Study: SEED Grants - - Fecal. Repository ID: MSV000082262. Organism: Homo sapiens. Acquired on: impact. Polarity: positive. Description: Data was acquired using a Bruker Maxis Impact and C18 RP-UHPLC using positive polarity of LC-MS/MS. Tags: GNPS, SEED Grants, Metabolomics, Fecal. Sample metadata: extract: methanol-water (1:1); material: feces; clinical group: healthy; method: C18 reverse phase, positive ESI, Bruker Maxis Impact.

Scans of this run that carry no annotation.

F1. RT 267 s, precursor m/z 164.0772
| m/z | rel. int. |
|---|---|
| 77.0373 | 20 |
| 95.0478 | 29 |
| 105.0339 | 100 |
| 106.0444 | 7 |

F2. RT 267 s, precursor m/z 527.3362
| m/z | rel. int. |
|---|---|
| 112.0846 | 33 |
| 261.1072 | 100 |
| 262.1120 | 23 |
| 289.1402 | 30 |
| 291.1532 | 45 |
| 293.1702 | 32 |
| 524.2938 | 28 |
| 525.2296 | 41 |
| 525.3014 | 70 |
| 527.3325 | 45 |

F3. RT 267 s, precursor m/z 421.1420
| m/z | rel. int. |
|---|---|
| 125.0933 | 1 |
| 229.0671 | 1 |
| 269.1711 | 2 |
| 333.0891 | 1 |
| 335.1792 | 1 |
| 401.2308 | 1 |
| 403.1997 | 1 |
| 418.2328 | 1 |
| 419.2360 | 22 |
| 421.1417 | 100 |

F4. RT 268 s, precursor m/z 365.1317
| m/z | rel. int. |
|---|---|
| 197.0097 | 22 |
| 215.0210 | 39 |
| 247.0825 | 19 |
| 269.1042 | 19 |
| 287.1140 | 30 |
| 307.1858 | 28 |
| 349.1967 | 31 |
| 363.1737 | 72 |
| 363.2108 | 94 |
| 365.1353 | 100 |

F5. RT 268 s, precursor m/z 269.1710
| m/z | rel. int. |
|---|---|
| 81.0686 | 27 |
| 93.0693 | 20 |
| 95.0842 | 13 |
| 105.0329 | 16 |
| 197.0094 | 14 |
| 207.1834 | 16 |
| 215.0209 | 17 |
| 249.1449 | 26 |
| 267.1544 | 100 |
| 267.2031 | 14 |

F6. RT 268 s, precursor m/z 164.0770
| m/z | rel. int. |
|---|---|
| 77.0378 | 23 |
| 79.0537 | 2 |
| 84.9594 | 3 |
| 95.0474 | 28 |
| 105.0332 | 100 |
| 105.0695 | 2 |
| 106.0363 | 8 |
| 120.0795 | 3 |

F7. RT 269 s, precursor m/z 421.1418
| m/z | rel. int. |
|---|---|
| 105.0329 | 4 |
| 163.0735 | 2 |
| 215.0212 | 3 |
| 258.0957 | 2 |
| 260.9977 | 2 |
| 313.0932 | 3 |
| 333.0916 | 1 |
| 335.1782 | 2 |
| 419.2358 | 19 |
| 421.1422 | 100 |

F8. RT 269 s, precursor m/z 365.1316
| m/z | rel. int. |
|---|---|
| 105.0325 | 35 |
| 178.9991 | 40 |
| 197.0100 | 56 |
| 215.0205 | 100 |
| 258.0990 | 61 |
| 295.0824 | 31 |
| 313.0914 | 35 |
| 363.1746 | 30 |
| 363.2073 | 38 |
| 365.1339 | 38 |

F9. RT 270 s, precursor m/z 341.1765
| m/z | rel. int. |
|---|---|
| 105.0319 | 100 |
| 131.0011 | 22 |
| 149.0096 | 28 |
| 163.0733 | 59 |
| 197.0094 | 24 |
| 215.0200 | 46 |
| 243.0586 | 24 |
| 247.0850 | 20 |
| 287.1129 | 25 |
| 293.2188 | 20 |

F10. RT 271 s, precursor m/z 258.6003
| m/z | rel. int. |
|---|---|
| 105.0324 | 65 |
| 106.0363 | 5 |
| 160.9897 | 19 |
| 163.0741 | 13 |
| 178.9997 | 39 |
| 197.0101 | 66 |
| 211.0256 | 8 |
| 215.0206 | 100 |
| 216.0238 | 9 |
| 233.0293 | 5 |

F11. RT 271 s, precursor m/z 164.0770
| m/z | rel. int. |
|---|---|
| 77.0377 | 20 |
| 95.0479 | 27 |
| 96.0509 | 3 |
| 105.0336 | 100 |
| 106.0365 | 8 |

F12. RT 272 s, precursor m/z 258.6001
| m/z | rel. int. |
|---|---|
| 105.0324 | 64 |
| 106.0352 | 6 |
| 160.9893 | 18 |
| 163.0738 | 14 |
| 178.9997 | 41 |
| 197.0100 | 68 |
| 211.0254 | 6 |
| 215.0200 | 100 |
| 216.0241 | 8 |
| 233.0310 | 6 |

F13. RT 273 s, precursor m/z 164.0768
| m/z | rel. int. |
|---|---|
| 77.0377 | 22 |
| 95.0477 | 27 |
| 96.0512 | 3 |
| 105.0335 | 100 |
| 106.0367 | 8 |

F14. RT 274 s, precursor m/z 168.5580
| m/z | rel. int. |
|---|---|
| 77.0382 | 27 |
| 84.9588 | 18 |
| 95.0476 | 28 |
| 105.0334 | 100 |
| 112.9895 | 17 |
| 115.0043 | 13 |
| 131.0007 | 9 |
| 133.0146 | 23 |
| 149.0098 | 16 |
| 151.0269 | 7 |

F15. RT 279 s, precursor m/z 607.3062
| m/z | rel. int. |
|---|---|
| 261.1059 | 5 |
| 269.1024 | 6 |
| 287.1125 | 10 |
| 351.1792 | 10 |
| 366.1340 | 6 |
| 369.1895 | 42 |
| 370.1942 | 8 |
| 387.2001 | 100 |
| 388.2036 | 21 |
| 607.3074 | 9 |

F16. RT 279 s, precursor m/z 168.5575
| m/z | rel. int. |
|---|---|
| 77.0379 | 18 |
| 84.9581 | 31 |
| 95.0477 | 21 |
| 105.0334 | 100 |
| 110.9725 | 7 |
| 112.9886 | 22 |
| 115.0062 | 9 |
| 130.9995 | 36 |
| 133.0149 | 15 |
| 149.0087 | 12 |

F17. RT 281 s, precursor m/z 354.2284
| m/z | rel. int. |
|---|---|
| 163.0709 | 11 |
| 229.0767 | 14 |
| 247.0828 | 12 |
| 269.1068 | 12 |
| 287.1123 | 15 |
| 307.2361 | 11 |
| 335.2661 | 11 |
| 351.2066 | 22 |
| 352.2109 | 60 |
| 354.2291 | 100 |

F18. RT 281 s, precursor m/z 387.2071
| m/z | rel. int. |
|---|---|
| 97.0997 | 28 |
| 107.0837 | 25 |
| 125.0942 | 39 |
| 227.0563 | 34 |
| 245.0676 | 100 |
| 247.0817 | 32 |
| 263.0763 | 60 |
| 287.1134 | 34 |
| 301.0906 | 45 |
| 369.1875 | 30 |

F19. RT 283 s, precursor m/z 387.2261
| m/z | rel. int. |
|---|---|
| 95.0832 | 74 |
| 105.0681 | 60 |
| 125.0936 | 100 |
| 229.0738 | 69 |
| 229.1048 | 62 |
| 247.0828 | 93 |
| 369.1919 | 61 |
| 385.1890 | 68 |
| 385.2495 | 99 |
| 387.2229 | 100 |

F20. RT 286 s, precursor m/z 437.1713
| m/z | rel. int. |
|---|---|
| 175.1092 | 6 |
| 228.1286 | 3 |
| 235.1297 | 11 |
| 246.1386 | 3 |
| 317.1323 | 4 |
| 377.1513 | 9 |
| 435.1562 | 100 |
| 435.2299 | 13 |
| 435.2635 | 13 |
| 437.1686 | 8 |

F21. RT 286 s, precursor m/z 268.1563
| m/z | rel. int. |
|---|---|
| 107.0838 | 27 |
| 190.1228 | 28 |
| 207.1334 | 34 |
| 215.0217 | 40 |
| 227.0552 | 28 |
| 245.0658 | 72 |
| 248.1958 | 62 |
| 249.1467 | 50 |
| 263.0760 | 26 |
| 268.1570 | 100 |

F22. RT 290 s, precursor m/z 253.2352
| m/z | rel. int. |
|---|---|
| 70.0639 | 100 |
| 105.0327 | 30 |
| 112.0857 | 34 |
| 171.0307 | 12 |
| 185.0099 | 10 |
| 189.0417 | 15 |
| 209.0482 | 16 |
| 215.0183 | 16 |
| 227.0560 | 22 |
| 245.0682 | 43 |

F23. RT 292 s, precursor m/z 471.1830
| m/z | rel. int. |
|---|---|
| 227.0556 | 24 |
| 227.1236 | 10 |
| 245.0661 | 83 |
| 261.1064 | 34 |
| 263.0763 | 95 |
| 264.0796 | 10 |
| 283.0826 | 12 |
| 301.0914 | 85 |
| 319.1016 | 34 |
| 471.1828 | 100 |

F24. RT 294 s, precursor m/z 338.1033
| m/z | rel. int. |
|---|---|
| 95.0847 | 39 |
| 197.0107 | 42 |
| 215.0218 | 65 |
| 247.0817 | 41 |
| 318.2380 | 100 |
| 335.1783 | 49 |
| 336.1799 | 52 |
| 336.2172 | 54 |
| 336.2470 | 51 |
| 338.1020 | 96 |

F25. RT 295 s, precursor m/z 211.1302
| m/z | rel. int. |
|---|---|
| 77.0382 | 9 |
| 79.0539 | 4 |
| 81.0332 | 4 |
| 83.0447 | 4 |
| 84.9580 | 4 |
| 95.0490 | 14 |
| 105.0322 | 100 |
| 106.0367 | 4 |
| 107.0499 | 4 |
| 149.0582 | 53 |

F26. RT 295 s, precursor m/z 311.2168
| m/z | rel. int. |
|---|---|
| 95.0484 | 17 |
| 95.0843 | 23 |
| 105.0324 | 39 |
| 107.0841 | 20 |
| 149.0579 | 41 |
| 217.0734 | 26 |
| 235.0822 | 66 |
| 291.2379 | 32 |
| 309.2003 | 28 |
| 309.2501 | 100 |

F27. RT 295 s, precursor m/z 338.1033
| m/z | rel. int. |
|---|---|
| 150.1268 | 28 |
| 197.0078 | 32 |
| 215.0202 | 39 |
| 245.0658 | 33 |
| 247.0823 | 38 |
| 289.1298 | 32 |
| 318.2371 | 36 |
| 336.1826 | 100 |
| 336.2427 | 29 |
| 338.1042 | 87 |

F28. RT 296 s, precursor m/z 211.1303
| m/z | rel. int. |
|---|---|
| 77.0378 | 6 |
| 83.0473 | 4 |
| 95.0475 | 13 |
| 105.0326 | 100 |
| 105.0693 | 4 |
| 106.0354 | 4 |
| 117.0690 | 4 |
| 133.0990 | 4 |
| 149.0567 | 38 |
| 183.0299 | 4 |

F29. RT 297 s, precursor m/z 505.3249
| m/z | rel. int. |
|---|---|
| 125.0942 | 2 |
| 227.1247 | 4 |
| 233.0737 | 3 |
| 261.1063 | 4 |
| 265.1395 | 3 |
| 267.1539 | 5 |
| 283.1472 | 1 |
| 285.0975 | 1 |
| 503.2894 | 12 |
| 505.3261 | 100 |

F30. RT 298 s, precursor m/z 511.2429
| m/z | rel. int. |
|---|---|
| 247.0822 | 5 |
| 261.1060 | 6 |
| 267.1150 | 3 |
| 285.0985 | 8 |
| 387.1995 | 3 |
| 508.2511 | 4 |
| 508.2855 | 4 |
| 509.2636 | 16 |
| 509.2991 | 11 |
| 511.2426 | 100 |
